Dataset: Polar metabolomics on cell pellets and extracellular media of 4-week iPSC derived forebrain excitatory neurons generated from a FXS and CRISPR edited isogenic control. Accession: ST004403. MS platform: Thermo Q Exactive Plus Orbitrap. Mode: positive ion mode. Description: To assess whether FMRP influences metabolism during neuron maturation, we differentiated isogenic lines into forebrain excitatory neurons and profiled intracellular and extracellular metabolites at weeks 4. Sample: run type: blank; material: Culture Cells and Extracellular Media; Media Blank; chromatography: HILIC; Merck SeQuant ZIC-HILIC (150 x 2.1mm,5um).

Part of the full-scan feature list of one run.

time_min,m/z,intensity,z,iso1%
13.04,545.324,9.8e4,-,-
13.04,523.343,7.4e4,-,-
13.04,391.053,7.3e4,-,-
13.04,409.157,7.2e4,-,-
13.04,415.164,5.9e4,-,-
13.04,111.094,5.4e4,-,-
13.04,187.108,5.3e4,-,-
13.07,238.115,4.7e5,-,-
13.07,371.200,2.2e5,-,-
13.07,393.182,2.2e5,-,-
13.07,180.074,1.1e5,-,-
13.07,164.071,5.5e4,-,-
13.07,383.217,5.4e4,-,-
13.07,126.103,4.5e4,-,-
13.07,437.158,4.5e4,-,-
13.09,175.109,3.5e5,-,-
13.09,175.104,3.1e5,-,-
13.09,175.132,2.1e5,-,-
13.09,276.074,1.2e5,-,-
13.09,159.096,9.9e4,-,-
13.09,368.196,8.3e4,-,-
13.09,240.113,7.8e4,-,-
13.11,237.081,3.4e5,-,-
13.11,131.129,1.0e5,-,-
13.11,313.075,6.3e4,-,-
13.11,198.098,5.6e4,-,-
13.11,181.097,5.3e4,-,-
13.11,297.242,4.7e4,-,-
13.14,254.092,1.9e5,-,-
13.14,259.075,1.8e5,-,-
13.14,94.046,6.4e4,-,-
13.14,126.078,4.3e4,-,-
13.16,279.142,7.0e4,-,-
13.16,205.086,6.0e4,-,-
13.16,239.078,5.6e4,-,-
13.19,175.134,2.5e5,-,-
13.19,175.107,2.2e5,-,-
13.19,79.042,7.2e4,-,-
13.19,314.269,6.5e4,-,-
13.19,343.045,6.3e4,-,-
13.19,259.063,6.0e4,-,-
13.19,237.196,4.8e4,-,-
13.19,309.227,4.7e4,-,-
13.19,279.101,4.4e4,-,-
13.21,277.073,1.4e5,-,-
13.21,219.070,5.8e4,-,-
13.21,389.345,5.7e4,-,-
13.23,142.098,4.8e4,-,-
13.23,195.138,4.7e4,-,-
13.26,241.065,1.8e5,-,-
13.26,325.047,1.1e5,-,-
13.26,339.042,7.1e4,-,-
13.26,241.180,6.1e4,-,-
13.26,317.047,5.9e4,-,-
13.26,84.064,4.8e4,-,-
13.26,185.165,4.7e4,-,-
13.26,159.077,3.7e4,-,-
13.28,209.154,6.1e4,-,-
13.28,135.067,4.0e4,-,-
13.28,373.322,3.8e4,-,-
13.35,155.093,5.9e4,-,-
13.35,87.045,5.8e4,-,-
13.35,137.107,5.4e4,-,-
13.35,231.069,4.7e4,-,-
13.35,232.170,3.6e4,-,-
13.38,137.065,5.1e4,-,-
13.38,168.067,4.9e4,-,-
13.38,126.076,3.8e4,-,-
13.38,133.076,3.4e4,-,-
13.40,139.018,7.5e5,-,-
13.40,145.934,5.1e4,-,-
13.40,200.201,3.9e4,-,-
13.40,313.176,3.4e4,-,-
13.43,192.102,5.5e4,-,-
13.43,212.165,4.7e4,-,-
13.45,220.925,1.0e5,-,-
13.45,265.139,7.0e4,-,-
13.45,94.046,6.6e4,-,-
13.45,250.892,5.5e4,-,-
13.45,129.055,5.4e4,-,-
13.45,195.088,4.3e4,-,-
13.45,124.004,3.8e4,-,-
13.47,340.268,5.4e4,-,-
13.47,400.244,4.2e4,-,-
13.47,258.243,3.6e4,-,-
13.47,217.191,3.6e4,-,-
13.50,201.973,7.1e4,-,-
13.50,113.091,7.1e4,-,-
13.50,127.098,5.4e4,-,-
13.50,105.070,4.7e4,-,-
13.50,187.144,4.1e4,-,-
13.50,254.175,4.1e4,-,-
13.52,74.095,8.0e4,-,-
13.52,157.989,4.7e4,-,-
13.52,173.092,3.3e4,-,-
13.55,365.105,1.6e5,-,-
13.55,164.093,5.3e4,-,-
13.55,111.075,5.0e4,-,-
13.57,185.184,5.3e4,-,-
13.57,230.175,3.9e4,-,-
